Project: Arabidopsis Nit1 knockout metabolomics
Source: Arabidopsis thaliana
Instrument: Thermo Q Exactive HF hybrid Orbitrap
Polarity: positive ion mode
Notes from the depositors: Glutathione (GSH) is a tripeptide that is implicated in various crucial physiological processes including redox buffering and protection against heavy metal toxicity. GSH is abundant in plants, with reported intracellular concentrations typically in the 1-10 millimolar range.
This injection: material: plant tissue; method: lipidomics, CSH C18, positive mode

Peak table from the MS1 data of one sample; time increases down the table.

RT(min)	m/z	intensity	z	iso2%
5.79	834.5993	5.2e5	1	-
5.80	770.5708	3.2e6	1	15
5.80	993.6502	2.1e6	1	23
5.80	214.0743	5.6e5	-	-
5.81	281.1655	7.0e5	-	-
5.81	279.1529	5.7e5	-	-
5.81	214.1090	3.8e5	-	-
5.82	792.5558	7.7e5	1	16
5.82	988.6949	6.1e5	1	-
5.82	814.5344	3.2e5	1	-
5.83	451.3578	2.3e6	1	12
5.83	236.1680	2.2e6	1	-
5.83	842.5920	1.9e6	1	13
5.83	886.5572	1.9e6	-	-
5.83	551.4257	1.4e6	1	-
5.83	300.1450	1.2e6	-	-
5.83	864.5735	7.2e5	1	-
5.83	191.0706	6.8e5	-	-
5.83	350.2548	6.6e5	-	-
5.83	338.3423	3.8e5	-	-
5.83	910.6781	3.8e5	-	-
5.83	276.1994	3.5e5	-	-
5.83	659.5383	3.5e5	1	-
5.84	629.4554	3.6e6	1	13
5.84	749.6244	2.6e6	1	12
5.84	366.2644	1.4e6	-	-
5.84	156.1134	1.1e6	-	-
5.84	671.4403	1.0e6	1	34
5.84	153.3673	7.3e5	-	-
5.84	242.1210	6.4e5	-	-
5.84	153.3713	4.5e5	-	-
5.84	890.5895	4.2e5	-	-
5.85	313.2740	2.5e6	1	-
5.85	335.2584	2.0e6	1	-
5.85	152.1286	1.5e6	-	-
5.85	789.6165	1.3e6	1	-
5.85	152.1325	9.3e5	2	-
5.85	152.3794	6.5e5	-	-
5.85	678.6036	5.6e5	1	-
5.85	152.3833	4.0e5	-	-
5.85	308.2077	3.9e5	-	-
5.86	508.5824	3.4e6	1	10
5.86	784.6617	2.9e6	1	17
5.86	662.5737	2.2e6	1	15
5.86	573.4884	2.0e6	1	12
5.86	617.5149	1.3e6	1	-
5.86	337.2744	8.1e5	-	-
5.86	655.4714	7.1e5	1	-
5.86	158.6324	4.5e5	-	-
5.86	661.5521	3.9e5	-	-
5.86	599.5043	5.6e5	1	-
5.86	937.6062	3.7e5	1	-
5.88	1165.0098	9.5e5	1	15
5.89	1126.0456	4.8e5	1	-
5.89	1171.0288	3.2e5	1	-
5.89	694.4964	3.2e5	-	-
5.89	1192.0276	3.2e5	-	-
5.89	748.5950	3.3e5	-	-
5.90	778.5910	3.3e6	1	15
5.90	165.8606	1.3e6	2	-
5.90	165.8651	8.8e5	2	-
5.90	607.3887	6.8e5	-	-
5.90	170.1171	5.8e5	-	-
5.90	166.1114	5.6e5	-	-
5.90	731.4921	5.4e5	1	-
5.90	170.1217	4.1e5	-	-
5.90	166.1158	3.9e5	-	-
5.90	406.7943	3.7e5	-	-
5.90	664.3920	3.3e5	-	-
5.90	707.4923	3.5e6	-	-
5.90	736.5441	2.1e6	1	14
5.90	701.4110	7.5e5	1	-
5.90	722.5315	7.0e5	-	-
5.90	723.5091	6.9e5	-	-
5.90	792.6065	4.7e5	1	-
5.90	187.6365	4.3e5	-	-
5.90	963.5880	3.9e5	-	-
5.90	753.4233	3.5e5	-	-
5.90	726.4628	3.1e5	-	-
5.91	848.5059	5.8e5	1	-
5.91	1191.0259	4.2e5	-	-
5.91	226.9517	3.3e5	-	-
5.93	214.1022	1.4e6	-	-
5.94	887.5661	1.1e6	1	18
5.94	795.5393	1.0e6	1	-
5.94	258.0980	5.9e5	-	-
5.94	847.5525	5.5e5	1	-
5.94	837.5239	4.9e5	1	36
5.95	194.8880	4.1e5	-	-
5.95	313.2741	3.5e6	1	-
5.95	339.2899	2.8e6	1	-
5.95	577.5198	2.5e6	1	-
5.95	802.6421	2.3e6	1	11
5.95	771.5742	1.0e6	-	-
5.95	595.5305	1.0e6	-	-
5.95	801.6214	3.9e5	-	-
5.95	193.6492	3.3e5	-	-
5.96	214.1483	3.4e5	-	-
5.96	170.0967	3.1e5	-	-
5.98	865.5276	3.7e6	1	19
5.98	770.5710	1.8e6	-	-
5.98	214.0804	1.5e6	-	-
5.98	279.1528	5.5e5	-	-
5.98	792.5546	4.1e5	1	-
5.98	887.5104	3.3e5	1	-
5.98	909.5386	3.3e6	1	37
5.98	891.5279	1.8e6	1	39
5.98	931.5207	8.4e5	1	38
5.98	596.5285	6.7e5	1	-
6.00	762.6018	9.2e5	1	17
6.00	601.4815	3.6e5	1	-
6.01	660.5577	1.0e6	1	-
6.01	187.0578	5.9e5	-	-
6.01	665.5121	4.4e5	1	-
6.01	812.6940	7.3e5	1	23
6.02	925.5340	2.6e6	1	38
6.02	131.1626	1.7e6	-	-
6.02	947.5154	5.8e5	1	54
6.02	160.0230	5.5e5	-	-
6.02	214.0710	3.3e5	-	-
6.03	413.2668	1.2e6	1	-
6.03	796.6109	8.7e5	1	-
6.03	579.5355	3.9e5	1	-
6.03	773.5344	3.4e5	-	-
6.03	325.2209	6.8e5	-	-
6.04	903.5649	1.5e6	1	18
6.04	436.3426	9.0e5	1	-
6.04	188.0551	5.8e5	-	-
6.04	769.4880	4.4e5	1	-
6.04	787.6015	4.0e5	-	-
6.06	236.1679	1.9e6	1	-
6.06	478.3899	8.2e5	1	-
6.06	228.1052	6.0e5	-	-
6.06	132.1385	3.8e5	-	-
6.07	810.5996	2.4e6	1	11
6.07	366.2644	1.4e6	1	-
6.07	131.1631	1.3e6	-	-
6.07	767.6346	9.4e5	1	-
6.07	782.6457	8.1e5	1	-
6.07	880.6286	4.4e5	1	-
6.07	811.6727	4.2e5	-	-
6.07	380.2801	3.4e5	-	-
6.07	765.6183	3.2e5	1	-
6.07	167.0342	3.1e5	-	-
6.08	654.6044	3.1e6	1	9
6.08	969.6499	2.1e6	1	18
6.08	187.0619	1.0e6	-	-
6.08	197.1508	9.1e5	-	-
6.08	998.7226	9.0e5	1	-
6.08	583.4153	8.4e5	1	-
6.08	887.7306	8.3e5	1	26
6.08	996.7171	6.8e5	1	-
6.08	210.6643	6.2e5	-	-
6.08	1001.6707	5.9e5	1	-
6.08	197.1567	5.7e5	-	-
6.08	197.4016	4.5e5	-	-
6.08	758.5699	4.4e5	1	-
6.08	764.5317	4.1e5	1	-
6.08	210.6707	4.1e5	-	-
6.08	210.9153	3.4e5	-	-
6.08	146.0636	3.2e5	-	-
6.09	964.6954	7.3e5	1	13
6.09	551.4259	3.6e5	-	-
6.09	814.6333	3.1e6	1	-
6.09	800.6252	1.7e6	1	-
6.09	852.6488	5.7e5	1	-
6.09	563.5200	3.5e5	1	-
6.10	214.1021	1.2e6	-	-
6.10	200.0740	8.2e5	-	-
6.11	141.0006	3.9e6	-	-
6.11	159.0306	8.3e5	-	-
6.11	214.0710	4.3e5	-	-
6.11	214.0316	3.9e5	-	-
6.11	805.5815	2.6e6	1	-
6.11	907.5335	2.4e6	1	21
6.14	536.5771	5.5e5	1	-
6.14	891.5286	4.6e5	-	-
6.14	552.4317	4.1e5	-	-
6.16	982.6518	1.6e6	-	-
6.16	895.6504	1.4e6	-	-
6.16	1008.6814	9.1e5	-	-
6.16	224.1396	4.3e5	-	-
6.16	918.5264	4.1e5	-	-
6.16	905.5769	3.9e5	-	-
6.18	995.6689	1.6e6	1	-
6.18	886.2332	4.8e5	-	-
6.18	1089.7113	4.8e5	-	-
6.18	895.0581	4.3e5	-	-
6.19	223.3889	3.6e6	2	-
6.19	834.5318	8.0e5	1	-
6.19	983.6507	6.3e5	-	-
6.19	160.0230	4.8e5	-	-
6.20	981.6529	3.1e6	-	-
6.20	223.6393	2.6e6	-	-
6.20	1009.6862	9.1e5	1	-
6.20	615.2465	5.3e5	1	-
6.20	894.6504	2.6e6	-	-
6.20	994.6654	2.4e6	-	-
6.20	720.5539	2.0e6	-	-
6.20	304.2090	7.0e5	-	-
